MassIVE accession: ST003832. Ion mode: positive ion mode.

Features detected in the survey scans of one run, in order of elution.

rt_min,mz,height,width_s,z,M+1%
18.66,466.887,2.1e5,31,-,-
18.66,762.764,1.7e5,25,-,-
18.66,274.788,1.7e5,15,-,-
18.66,72.758,1.6e5,10,-,-
18.66,918.267,1.6e5,20,-,-
18.66,602.349,1.2e5,17,-,-
18.66,286.928,1.1e5,29,-,-
18.66,209.942,8.9e4,12,-,-
18.66,890.710,8.9e4,20,-,-
18.66,82.026,6.1e4,22,-,-
18.69,613.338,1.4e5,12,-,-
18.69,275.027,1.2e5,18,-,-
18.69,275.033,9.7e4,15,-,-
18.69,88.112,7.4e4,36,-,-
18.71,422.884,1.8e5,29,-,-
18.71,250.949,1.8e5,32,-,-
18.74,102.055,1.8e5,95,-,-
18.74,114.055,7.4e4,19,-,-
18.78,128.938,2.3e5,13,-,-
18.78,235.015,1.1e5,12,-,-
18.78,74.060,9.4e4,81,-,-
18.78,626.289,7.7e4,6,-,-
18.78,378.879,7.5e4,12,-,-
18.81,340.903,1.3e5,9,-,-
18.81,158.165,6.5e4,27,-,-
18.83,112.112,7.3e4,16,-,-
18.83,111.055,6.8e4,12,-,-
18.83,102.128,6.6e4,12,-,-
18.83,95.060,5.3e4,15,-,-
18.86,100.112,5.9e4,79,-,-
18.86,420.332,5.6e4,71,-,-
18.88,162.953,4.6e4,12,-,-
18.91,292.908,7.0e4,18,-,-
18.91,113.071,4.1e4,71,-,-
18.93,140.972,1.9e5,34,-,-
18.93,136.062,1.0e5,79,-,-
18.93,128.994,9.2e4,7,-,-
18.93,484.895,8.9e4,22,-,-
18.93,163.071,7.6e4,29,-,-
18.93,165.114,4.3e4,65,-,-
18.93,175.090,4.1e4,72,-,-
18.93,81.045,3.8e4,12,-,-
18.93,296.131,3.7e4,65,-,-
18.96,180.964,1.5e5,46,-,-
18.96,226.936,9.0e4,18,-,-
18.96,313.143,5.0e4,68,-,-
18.96,202.180,5.0e4,7,-,-
18.96,206.943,5.0e4,15,-,-
18.96,237.196,3.5e4,63,-,-
18.98,128.917,1.3e5,15,-,-
18.98,842.711,3.9e4,8,-,-
18.98,425.287,3.7e4,15,-,-
18.98,120.972,3.5e4,15,-,-
19.01,648.820,1.0e5,12,-,-
19.01,816.785,4.6e4,11,-,-
19.01,710.820,3.4e4,9,-,-
19.01,228.232,3.4e4,65,-,-
19.01,86.060,3.4e4,60,-,-
19.03,568.784,1.7e5,12,-,-
19.03,670.802,1.1e5,12,-,-
19.03,524.821,1.0e5,14,-,-
19.03,586.821,8.7e4,11,-,-
19.03,279.159,8.6e4,78,-,-
19.03,714.766,6.8e4,12,-,-
19.03,732.802,5.1e4,12,-,-
19.03,922.750,4.5e4,9,-,-
19.03,798.747,4.1e4,12,-,-
19.03,626.838,3.9e4,11,-,-
19.03,854.738,3.5e4,8,-,-
19.03,780.711,3.5e4,8,-,-
19.03,900.767,3.4e4,9,-,-
19.06,462.820,3.1e5,12,-,-
19.06,502.813,1.8e5,12,-,-
19.06,440.838,1.5e5,14,-,-
19.06,502.838,1.4e5,12,-,-
19.06,542.857,1.1e5,14,-,-
19.06,564.838,8.1e4,14,-,-
19.06,608.777,8.1e4,12,-,-
19.06,546.803,7.7e4,12,-,-
19.06,652.766,7.6e4,12,-,-
19.06,692.784,7.5e4,11,-,-
19.06,608.803,7.4e4,12,-,-
19.06,630.784,7.2e4,11,-,-
19.06,144.921,6.4e4,11,-,-
19.06,436.841,6.0e4,12,-,-
19.06,736.748,4.7e4,11,-,-
19.06,754.783,4.3e4,11,-,-
19.06,398.846,3.9e4,6,-,-
19.06,838.765,3.8e4,8,-,-
19.08,334.873,4.0e5,14,-,-
19.08,146.980,3.6e5,84,1,6
19.08,224.912,2.6e5,12,-,-
19.08,418.856,2.4e5,12,-,-
19.08,312.892,2.3e5,14,-,-
19.08,480.856,1.4e5,14,-,-
19.08,396.874,1.2e5,14,-,-
19.08,584.758,1.2e5,8,-,-
19.08,228.910,1.2e5,15,-,-
19.08,330.876,9.4e4,14,-,-
19.08,199.181,9.0e4,82,-,-
19.08,690.720,4.6e4,6,-,-
19.08,624.749,4.3e4,8,-,-
19.08,144.881,4.2e4,17,-,-
19.08,668.741,4.1e4,8,-,-
19.08,371.315,3.7e4,68,-,-
19.08,748.774,3.4e4,6,-,-
19.11,412.822,2.3e5,11,-,-
19.11,478.794,1.9e5,9,-,-
19.11,268.902,1.6e5,14,-,-
19.11,456.812,9.5e4,11,-,-
19.11,518.787,8.2e4,9,-,-
19.11,247.166,7.0e4,65,-,-
19.11,602.794,5.4e4,8,-,-
19.11,686.776,5.4e4,9,-,-
19.11,540.795,5.2e4,8,-,-
19.11,646.757,4.9e4,6,-,-
19.11,664.793,4.5e4,11,-,-
19.11,708.758,4.3e4,9,-,-
19.11,624.776,4.0e4,8,-,-
19.11,188.176,4.0e4,15,-,-
19.11,562.776,3.9e4,8,-,-
19.11,730.741,3.7e4,8,-,-
19.11,196.938,3.5e4,20,-,-
19.13,372.829,3.3e5,9,-,-
19.13,350.847,2.2e5,12,-,-
19.13,434.830,1.1e5,9,-,-
19.13,496.830,7.9e4,11,-,-
19.13,412.847,7.7e4,12,-,-
19.13,600.732,6.7e4,8,-,-
19.13,518.812,6.2e4,11,-,-
19.13,580.813,5.6e4,11,-,-
19.13,680.767,4.8e4,9,-,-
19.13,578.750,4.4e4,6,-,-
19.13,374.827,4.4e4,11,-,-
19.13,144.935,4.0e4,11,-,-
19.13,662.732,3.9e4,8,-,-
19.13,706.695,3.9e4,6,-,-
19.13,746.716,3.5e4,8,-,-
19.13,352.845,3.4e4,11,-,-
19.16,428.796,1.7e5,11,-,-
19.16,328.865,1.2e5,15,-,-
19.16,494.768,1.2e5,9,-,-
19.16,558.830,7.9e4,12,-,-
19.16,472.786,6.7e4,9,-,-
19.16,534.786,5.9e4,8,-,-
19.16,160.893,5.8e4,14,-,-
19.16,534.761,5.1e4,9,-,-
19.16,596.786,4.6e4,9,-,-
19.16,390.801,4.6e4,11,-,-
19.16,618.768,3.8e4,8,-,-
19.16,702.749,3.8e4,8,-,-
19.18,388.803,2.1e5,11,-,-
19.18,450.804,8.0e4,15,-,-
19.18,574.804,6.6e4,11,-,-
19.18,240.886,5.6e4,12,-,-
19.18,616.705,5.1e4,9,-,-
19.18,156.946,4.5e4,56,-,-
19.18,656.724,3.9e4,8,-,-
19.18,634.741,3.9e4,9,-,-
19.18,718.723,3.8e4,6,-,-
19.18,734.698,3.6e4,11,-,-
19.18,284.876,3.6e4,12,-,-
19.18,550.736,3.5e4,9,-,-
19.21,366.821,1.8e5,15,-,-
19.21,80.954,1.3e5,26,-,-
19.21,510.742,1.1e5,11,-,-
19.21,244.883,9.9e4,15,-,-
19.21,324.829,9.2e4,15,-,-
19.21,512.805,7.2e4,11,-,-
19.21,160.896,6.7e4,20,-,-
19.21,550.760,4.5e4,12,-,-
19.21,632.679,3.7e4,8,-,-
19.24,404.777,1.6e5,15,-,-
19.24,344.839,1.3e5,17,-,-
19.24,444.770,1.0e5,12,-,-
19.24,466.778,9.1e4,14,-,-
19.24,428.821,8.8e4,15,-,-
19.24,526.716,7.8e4,14,-,-
19.24,528.779,7.6e4,17,-,-
19.24,488.760,7.1e4,11,-,-
19.24,612.760,5.5e4,12,-,-
19.24,566.734,5.2e4,19,-,-
19.24,712.716,4.6e4,9,-,-
19.24,368.819,4.1e4,14,-,-
19.24,346.837,3.7e4,14,-,-
19.26,338.805,3.1e5,22,-,-
19.26,340.803,9.2e4,20,-,-
19.26,590.779,7.1e4,14,-,-
19.26,628.734,7.1e4,14,-,-
19.26,164.898,6.2e4,20,-,-
19.26,384.793,5.6e4,23,-,-
19.26,728.690,4.5e4,33,-,-
19.26,750.670,4.5e4,12,-,-
19.29,382.795,2.1e5,20,-,-
19.29,606.753,7.8e4,31,-,-
19.29,482.752,6.8e4,29,-,-
19.29,644.708,6.7e4,33,-,-
19.29,542.690,6.5e4,36,-,-
19.29,504.734,6.5e4,19,-,-
19.29,460.744,6.3e4,34,-,-
19.29,213.160,5.3e4,68,-,-
19.29,406.775,4.7e4,14,-,-
19.29,422.749,4.0e4,31,-,-
19.29,160.955,3.7e4,22,-,-
19.29,235.913,3.4e4,65,-,-
19.31,250.051,4.1e5,39,1,8
19.31,260.857,2.5e5,22,-,-
19.31,354.779,1.9e5,29,-,-
19.31,218.866,1.8e5,22,-,-
19.31,420.751,1.2e5,34,-,-
19.31,444.795,1.1e5,19,-,-
19.31,160.908,7.5e4,17,-,-
19.31,544.753,7.4e4,29,-,-
19.31,243.980,6.4e4,28,-,-
19.31,160.907,6.2e4,12,-,-
19.31,194.118,6.1e4,62,-,-
19.31,322.857,5.8e4,20,-,-
19.31,178.879,5.0e4,23,-,-
19.31,176.882,4.1e4,9,-,-
19.31,238.891,4.0e4,25,-,-
19.31,446.794,3.9e4,15,-,-
19.34,234.917,1.1e5,5,-,-
19.34,138.920,1.0e5,22,-,-
19.34,262.855,5.8e4,22,-,-
19.34,520.709,5.3e4,23,-,-
19.34,176.867,5.3e4,12,-,-
19.34,176.883,4.9e4,16,-,-
19.34,766.645,4.5e4,33,-,-
19.34,130.050,4.2e4,57,-,-
19.37,360.813,1.6e5,25,-,-
19.37,180.872,1.3e5,22,-,-
19.37,460.770,1.2e5,23,-,-
19.37,622.726,8.4e4,28,-,-
19.37,338.831,5.5e4,25,-,-
19.37,476.718,4.8e4,31,-,-
19.37,362.811,4.7e4,20,-,-
19.37,666.690,3.8e4,33,-,-
19.37,682.663,3.7e4,29,-,-
19.39,232.842,2.6e5,22,-,-
19.39,300.811,2.5e5,26,-,-
19.39,398.769,1.4e5,28,-,-
19.39,316.785,1.2e5,22,-,-
19.39,234.840,7.1e4,20,-,-
19.39,462.767,5.4e4,22,-,-
19.39,160.909,5.3e4,16,-,-
19.39,172.919,5.1e4,33,-,-
19.39,582.708,4.7e4,34,-,-
19.39,429.240,4.6e4,37,1,34
19.39,624.724,3.9e4,25,-,-
19.42,314.787,3.5e5,22,-,-
19.42,276.831,2.6e5,20,-,-
19.42,278.829,7.9e4,20,-,-
19.42,560.726,6.7e4,28,-,-
19.42,476.744,6.5e4,22,-,-
19.42,378.785,5.6e4,20,-,-
19.42,176.868,5.0e4,23,-,-
19.42,176.869,4.9e4,11,-,-
19.42,598.682,4.5e4,22,-,-
19.42,782.619,4.4e4,26,-,-
19.42,536.683,3.7e4,22,-,-
19.42,562.724,3.6e4,26,-,-
19.44,376.787,1.6e5,20,-,-
19.44,356.777,8.6e4,22,-,-
19.44,436.725,7.3e4,26,-,-
19.44,660.682,7.3e4,23,-,-
19.44,400.767,5.5e4,26,-,-
19.44,498.726,5.1e4,26,-,-
19.44,372.751,3.5e4,17,-,-
19.44,438.723,3.4e4,23,-,-
19.47,370.753,8.4e4,20,-,-
19.47,414.743,6.3e4,23,-,-
19.47,217.107,6.2e4,68,-,-
19.47,744.664,6.0e4,29,-,-
19.47,638.699,3.5e4,22,-,-
19.47,478.742,3.5e4,25,-,-
19.49,145.986,4.7e4,65,-,-
19.49,114.091,4.0e4,65,-,-
19.49,233.915,3.6e4,47,-,-
19.52,203.223,4.3e4,65,-,-
19.57,101.060,6.0e4,71,-,-
19.60,558.663,4.5e4,29,-,-
19.75,195.123,5.5e4,65,-,-
19.75,179.035,4.5e4,22,-,-
19.83,128.954,2.8e5,11,-,-
19.83,510.742,3.7e4,17,-,-
19.86,388.803,7.8e4,20,-,-
19.91,306.858,1.4e5,17,-,-
19.91,372.829,6.8e4,12,-,-
19.91,158.154,6.6e4,74,-,-
19.91,350.848,4.5e4,17,-,-
19.91,119.040,4.5e4,28,-,-
19.91,428.796,3.7e4,17,-,-
19.91,190.050,3.7e4,36,-,-
19.93,89.107,2.2e5,6,-,-
19.93,250.891,2.1e5,11,-,-
19.93,208.154,4.0e4,65,-,-
19.93,161.050,3.6e4,34,-,-
19.96,184.920,1.6e5,14,-,-
19.96,202.918,4.7e4,11,-,-
19.96,241.154,3.8e4,63,-,-
